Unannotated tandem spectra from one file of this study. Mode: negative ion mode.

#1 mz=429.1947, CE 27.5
99.9258 5
100.9336 4
115.9208 100
116.9209 4
116.9287 6
132.9234 1
172.9546 5
429.1946 6

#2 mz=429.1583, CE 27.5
59.0136 3
61.9883 10
99.9258 60
100.9260 4
100.9339 5
115.9208 87
116.9286 100
117.9290 5
125.0973 2
139.1131 1
171.1022 2
239.0374 2
253.0180 2
255.0324 4
267.0327 22
268.0359 2
287.0231 2
329.2326 1
375.1259 1
393.1375 47
394.1394 8
429.1586 41

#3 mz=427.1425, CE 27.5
59.0138 5
61.9883 11
99.9258 62
100.9261 4
100.9338 5
115.9208 79
116.9286 100
117.9290 5
123.0817 3
151.0767 4
171.1026 3
253.0176 2
254.0236 2
255.0332 5
267.0328 19
285.0432 3
287.0227 8
391.1216 26
392.1236 3
405.1007 2
409.1307 2
427.1421 24

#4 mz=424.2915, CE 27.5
61.9883 100

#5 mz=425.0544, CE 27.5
59.0137 2
98.9560 2
99.9258 42
100.9261 2
100.9337 7
114.9493 5
115.9208 85
116.9286 100
117.9289 5
140.9285 3
142.9442 18
156.9233 3
158.9391 27
174.9341 6
184.9184 12
186.9341 6
202.9288 3
321.0432 3
339.0533 3
351.0542 2
381.0644 7
425.0542 14

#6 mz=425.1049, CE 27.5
61.9883 100
164.0714 2

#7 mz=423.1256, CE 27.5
61.9883 100

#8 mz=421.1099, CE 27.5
61.9883 100
69.9845 1

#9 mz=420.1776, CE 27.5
59.0137 5
61.9883 100
69.9753 2
103.0040 1

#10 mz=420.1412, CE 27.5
61.9883 100
132.0455 4
136.0768 8
281.1292 2
325.1195 5
357.1453 8
358.1491 1

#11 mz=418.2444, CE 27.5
61.9883 100
69.4631 1

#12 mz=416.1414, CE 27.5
61.9883 100

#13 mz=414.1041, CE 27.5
59.0137 2
61.9883 100
70.0008 1

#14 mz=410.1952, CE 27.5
59.0138 1
61.9883 100
99.9259 1
116.9288 2

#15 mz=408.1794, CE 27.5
61.9883 100

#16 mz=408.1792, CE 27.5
59.0137 5
61.9883 100
311.2218 1

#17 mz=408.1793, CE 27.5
61.9883 100
69.4412 3

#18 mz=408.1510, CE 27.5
59.0138 3
61.9883 100
119.0502 5
163.0399 5
166.0512 1
171.1028 1
244.1272 2
245.1295 1
246.1322 1

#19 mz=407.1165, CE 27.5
59.0138 3
61.9883 20
69.0345 2
99.9258 55
100.9261 4
100.9333 3
115.9207 45
116.9286 100
117.9291 2
117.9540 1
123.0817 2
209.1184 5
243.0318 1
267.0332 2
279.0342 2
292.0429 2
309.0435 2
320.0351 2
347.1873 2
348.1826 1
384.3567 2
407.1168 54

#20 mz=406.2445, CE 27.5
59.0140 1
61.9883 100

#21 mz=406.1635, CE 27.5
59.0138 1
61.9883 100
96.9700 1

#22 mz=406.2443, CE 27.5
59.0138 1
61.9883 100

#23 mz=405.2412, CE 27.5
59.0136 24
61.9883 100
119.0500 19
402.1350 9

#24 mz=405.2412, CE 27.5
59.0137 49
61.9883 100
96.9694 19
127.0750 12
171.1027 15
209.1183 36
241.9224 12
262.2812 13
307.1911 15

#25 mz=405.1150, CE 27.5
57.0345 2
59.0138 6
61.9883 100
71.0139 2
73.0295 1
99.0453 1
101.0246 1
133.0146 1
135.0451 1
139.1132 1
141.0193 1
163.0761 2
183.1027 1
243.1232 3
273.0884 1
299.1041 4
329.1144 8
343.0940 2
373.1048 2

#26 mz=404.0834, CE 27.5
61.9883 100

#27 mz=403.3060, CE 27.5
59.0138 100
60.0171 2
61.9883 83
115.9203 1
329.2329 2
343.2843 5

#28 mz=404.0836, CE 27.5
61.9883 100

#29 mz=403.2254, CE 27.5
50.0368 7
59.0137 25
61.9883 100
151.0043 9
237.8089 8
294.9543 8
295.8239 8

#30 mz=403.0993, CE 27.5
61.9883 100
69.3120 2
128.0356 1

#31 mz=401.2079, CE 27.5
59.0138 100
60.0171 1
61.9883 1
121.0296 4
313.0717 1
314.1774 1

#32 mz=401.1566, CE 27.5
59.0138 5
61.9883 100
94.0300 2
139.1128 3
181.1235 2
183.1026 4
225.1141 2
243.1236 24
244.1279 1
338.1612 1
364.1262 1

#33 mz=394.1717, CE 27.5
59.0137 2
61.9883 100

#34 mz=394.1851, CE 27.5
59.0136 1
61.9883 100
394.1810 2

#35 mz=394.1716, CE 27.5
59.0137 4
61.9883 100
71.0138 1
89.0238 1
103.0037 7
210.0679 2
211.0763 13
212.0799 2

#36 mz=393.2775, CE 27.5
61.9883 100
89.8688 52
116.9286 75
184.8994 63
241.2755 72
369.6560 61

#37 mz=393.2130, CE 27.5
59.0138 100
60.0171 1
132.0457 2
136.0768 5
281.1301 1
325.1180 2
357.1457 4

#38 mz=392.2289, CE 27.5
61.9883 100

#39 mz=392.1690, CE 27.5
59.0138 1
61.9883 100
99.9261 2
392.1703 4

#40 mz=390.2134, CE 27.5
61.9883 100
69.2823 5

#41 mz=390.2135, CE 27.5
59.0139 5
61.9883 100
96.9601 2
309.2061 1

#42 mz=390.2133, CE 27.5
61.9883 100

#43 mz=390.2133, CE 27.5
59.0138 1
61.9883 100

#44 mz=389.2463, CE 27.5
59.0137 86
61.9882 100
71.0787 74
80.9878 33
256.8511 35

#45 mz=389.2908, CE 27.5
59.0138 100
60.2500 1
66.2379 1
69.6778 2
69.6820 4
84.7621 1
101.8288 1
120.3003 1

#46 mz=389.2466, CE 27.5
59.0138 100
61.9883 86
69.9664 95
115.9996 40
123.1593 35

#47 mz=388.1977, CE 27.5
61.9883 100
69.1818 2

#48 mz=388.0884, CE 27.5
59.0138 3
61.9883 100
128.0356 1

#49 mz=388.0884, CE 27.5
59.0138 2
61.9883 100
99.9260 2
103.0041 1

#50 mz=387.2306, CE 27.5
59.0136 98
61.9884 100
250.2239 77
307.2837 81

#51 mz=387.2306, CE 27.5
59.0136 67
61.0749 40
61.9882 100
73.1061 33
94.9732 34
247.8082 38
312.2882 40

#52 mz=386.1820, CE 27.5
59.0138 3
61.9883 90
72.0091 13
85.0295 1
89.0244 1
96.9599 3
103.0036 2
103.0556 1
110.0249 1
128.0353 4
130.0871 1
145.0615 1
147.0452 39
148.0489 1
164.0716 100
165.0749 5
175.0243 1
258.1454 3
323.1349 3

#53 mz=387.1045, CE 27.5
59.0138 1
61.9883 100
120.0821 1
164.0717 1
165.0554 1

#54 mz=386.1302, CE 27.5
61.9883 100
96.9600 2
119.0503 3
120.0537 2
161.0819 3
163.0399 3
164.0436 3

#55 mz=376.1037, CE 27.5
61.9883 100
149.0611 1
344.1343 1

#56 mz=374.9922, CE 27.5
59.0138 65
61.9882 1
90.9713 1
132.9823 2
156.9991 2
174.9924 25
201.0252 4
217.0028 100
218.0058 4
374.9922 7

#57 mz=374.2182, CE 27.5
59.0137 1
61.9883 100

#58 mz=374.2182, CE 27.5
59.0138 3
61.9883 100
71.2127 1

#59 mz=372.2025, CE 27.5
59.0139 2
61.9883 100
83.0137 1
274.1074 1

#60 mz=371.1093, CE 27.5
59.0138 3
61.9883 100
71.0138 2
75.0088 4
85.0295 2
87.0088 1
99.0090 1
113.0246 1
121.0296 4
129.0194 2
134.0376 3
177.0408 1
193.0512 2
195.0507 4
249.0614 3

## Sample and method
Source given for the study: Sedum alfredii
Acquired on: Q Exactive
Data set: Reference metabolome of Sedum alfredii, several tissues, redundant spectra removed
